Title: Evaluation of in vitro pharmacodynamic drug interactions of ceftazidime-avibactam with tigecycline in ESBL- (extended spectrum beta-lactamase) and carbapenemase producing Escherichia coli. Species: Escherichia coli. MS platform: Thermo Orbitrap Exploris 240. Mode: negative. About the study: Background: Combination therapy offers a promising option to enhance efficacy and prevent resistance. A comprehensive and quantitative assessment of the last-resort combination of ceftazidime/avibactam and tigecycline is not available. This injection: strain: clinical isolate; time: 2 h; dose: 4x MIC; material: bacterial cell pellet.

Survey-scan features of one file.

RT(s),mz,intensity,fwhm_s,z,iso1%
86,694.487,8.8e4,9,-,-
86,403.020,8.6e4,9,-,-
86,315.254,7.7e4,4,-,-
86,297.244,2.0e5,6,-,-
86,323.169,1.5e5,11,-,-
86,193.023,8.4e4,18,-,-
86,118.927,7.2e4,16,-,-
87,201.113,5.0e5,4,-,-
87,686.973,2.8e5,16,-,-
87,136.991,1.6e5,20,-,-
87,114.934,1.4e5,14,-,-
87,245.140,9.6e4,7,-,-
87,391.154,9.4e4,3,-,-
87,223.028,9.1e4,14,-,-
87,283.138,8.9e4,8,-,-
87,170.073,7.2e4,11,-,-
88,329.153,5.6e5,6,1,16
88,587.359,5.6e5,4,1,45
88,467.141,5.4e5,5,1,19
88,375.180,4.1e5,4,-,-
88,271.228,3.1e5,7,-,-
88,701.493,3.1e5,21,-,-
88,269.212,2.3e5,9,-,-
88,356.172,2.3e5,6,-,-
88,499.237,2.1e5,5,-,-
88,431.211,1.8e5,4,-,-
88,233.155,1.3e5,5,-,-
88,313.079,1.0e5,17,-,-
88,397.227,1.0e5,21,-,-
88,369.302,9.6e4,11,-,-
88,389.164,9.4e4,5,-,-
88,692.515,9.2e4,4,-,-
88,203.940,8.6e4,27,-,-
88,397.333,7.9e4,6,-,-
88,268.132,7.3e4,12,-,-
88,109.041,1.6e6,4,-,-
88,130.041,1.6e6,4,1,7
88,157.052,1.6e6,4,1,9
88,186.079,1.5e6,4,1,10
88,163.063,1.5e6,4,1,7
88,172.063,1.5e6,4,-,-
88,133.052,1.4e6,4,1,8
88,213.090,1.4e6,4,1,11
88,132.057,1.4e6,4,-,-
88,171.068,1.3e6,8,-,-
88,118.041,1.2e6,4,-,-
88,159.068,1.2e6,4,-,-
88,121.052,1.1e6,4,1,6
88,120.057,1.1e6,4,-,-
88,147.068,1.0e6,4,-,-
88,124.052,9.8e5,4,-,-
88,225.090,9.0e5,4,1,16
88,198.079,8.9e5,4,1,12
88,252.100,8.0e5,3,-,-
88,184.063,7.9e5,3,-,-
88,116.026,7.6e5,4,-,-
88,220.147,6.6e5,4,-,-
88,210.079,6.1e5,4,-,-
88,104.026,5.9e5,4,-,-
88,107.025,5.6e5,6,-,-
88,148.052,5.5e5,4,-,-
88,97.041,5.3e5,10,-,-
88,237.090,5.2e5,6,-,-
88,136.052,5.1e5,4,-,-
88,205.073,5.1e5,4,-,-
88,82.030,5.0e5,4,-,-
88,105.046,4.9e5,4,-,-
88,196.063,4.8e5,6,-,-
88,211.074,4.6e5,4,-,-
88,175.063,4.4e5,13,-,-
88,239.105,4.3e5,4,-,-
88,161.083,4.2e5,4,-,-
88,183.068,4.1e5,4,-,-
88,212.094,4.1e5,4,-,-
88,155.037,4.1e5,3,-,-
88,188.094,3.9e5,4,-,-
88,138.067,3.8e5,3,-,-
88,177.078,3.8e5,4,-,-
88,182.047,3.7e5,4,-,-
88,174.079,3.7e5,4,-,-
88,223.074,3.6e5,3,-,-
88,144.057,3.6e5,4,-,-
88,169.052,3.6e5,4,-,-
88,150.067,3.6e5,4,-,-
88,189.078,3.4e5,8,-,-
88,214.074,3.3e5,3,-,-
88,96.057,3.2e5,4,-,-
88,277.185,3.2e5,7,-,-
88,251.105,3.1e5,3,-,-
88,202.074,3.1e5,14,-,-
88,173.047,3.0e5,13,-,-
88,160.063,2.9e5,8,-,-
88,161.047,2.8e5,9,-,-
88,216.089,2.6e5,4,-,-
88,264.100,2.5e5,4,-,-
88,278.116,2.4e5,7,-,-
88,134.073,2.3e5,8,-,-
88,204.089,2.3e5,13,-,-
88,121.041,2.2e5,7,-,-
88,81.046,2.2e5,12,-,-
88,160.052,2.2e5,18,-,-
88,108.057,2.2e5,4,-,-
88,146.073,2.1e5,10,-,-
88,250.085,2.0e5,8,-,-
88,197.083,1.9e5,3,-,-
88,181.052,1.7e5,8,-,-
88,276.100,1.6e5,7,-,-
88,215.105,1.6e5,8,-,-
88,280.132,1.5e5,5,-,-
88,208.063,1.5e5,9,-,-
88,228.100,1.5e5,6,-,-
88,191.094,1.4e5,6,-,-
88,195.068,1.4e5,2,-,-
88,165.078,1.3e5,14,-,-
88,176.094,1.3e5,8,-,-
88,209.058,1.3e5,6,-,-
88,178.062,1.2e5,16,-,-
88,242.105,1.1e5,11,-,-
88,270.111,1.1e5,8,-,-
88,257.116,1.1e5,12,-,-
88,231.100,1.0e5,7,-,-
88,344.138,9.1e4,6,-,-
88,269.116,8.9e4,6,-,-
88,212.058,8.9e4,11,-,-
88,267.100,8.8e4,12,-,-
88,265.121,8.4e4,6,-,-
88,313.239,8.4e4,7,-,-
88,217.084,8.2e4,11,-,-
88,253.085,8.0e4,11,-,-
88,119.062,7.9e4,6,-,-
89,82.041,6.6e5,8,-,-
89,173.083,4.5e5,8,-,-
89,135.068,3.1e5,8,-,-
89,148.063,2.9e5,4,-,-
89,226.085,1.9e5,9,-,-
89,158.073,1.4e5,8,-,-
89,191.108,1.3e5,3,-,-
89,158.036,1.1e5,7,-,-
89,152.047,1.1e5,12,-,-
89,257.212,9.1e4,8,-,-
89,86.000,8.8e4,9,-,-
89,179.058,7.8e4,9,-,-
89,185.071,7.2e4,6,-,-
89,309.170,5.9e5,5,1,25
89,311.187,5.1e5,4,-,-
89,687.980,3.6e5,19,1,23
89,701.995,2.5e5,19,-,-
89,295.138,1.6e5,8,-,-
89,165.041,1.0e5,19,-,-
89,325.148,9.7e4,6,-,-
90,90.010,1.9e6,3,-,-
90,69.010,1.5e6,3,-,-
90,68.014,1.2e6,9,-,-
90,114.936,1.2e6,3,-,-
90,65.999,1.1e6,4,-,-
90,116.935,5.2e5,3,-,-
90,130.931,3.9e5,4,-,-
90,93.021,3.5e5,5,-,-
90,98.025,3.3e5,11,-,-
90,134.060,2.9e5,14,-,-
90,137.036,2.9e5,6,-,-
90,94.005,2.7e5,6,-,-
90,119.036,2.7e5,5,-,-
90,135.031,2.6e5,4,-,-
90,96.009,2.6e5,7,-,-
90,119.025,2.2e5,8,-,-
90,72.993,2.2e5,19,-,-
90,146.047,2.2e5,4,-,-
90,132.021,2.0e5,4,-,-
90,205.160,1.9e5,27,-,-
90,75.009,1.8e5,20,-,-
90,379.253,1.5e5,20,-,-
90,137.047,1.3e5,8,-,-
90,141.021,1.3e5,6,-,-
90,139.051,1.2e5,4,-,-
90,84.021,1.1e5,12,-,-
90,199.063,1.1e5,7,-,-
90,162.042,1.0e5,4,-,-
90,341.270,1.0e5,7,-,-
90,164.058,9.3e4,8,-,-
90,151.063,8.4e4,14,-,-
90,176.083,7.5e4,4,-,-
91,243.197,2.9e5,4,-,-
91,673.965,2.1e5,19,-,-
91,199.134,1.8e5,7,-,-
91,284.969,1.0e5,4,-,-
91,79.944,5.2e5,3,-,-
91,83.058,3.7e5,3,-,-
91,352.214,3.0e5,39,-,-
91,690.507,2.7e5,4,-,-
91,155.108,1.5e5,6,-,-
91,87.009,1.4e5,22,-,-
91,229.181,1.3e5,8,-,-
91,694.988,1.0e5,12,-,-
91,707.996,8.8e4,4,-,-
92,147.031,3.5e5,6,-,-
92,106.043,3.4e5,9,-,-
92,106.056,3.3e5,6,-,-
92,117.929,2.7e5,21,-,-
92,249.153,2.6e5,5,-,-
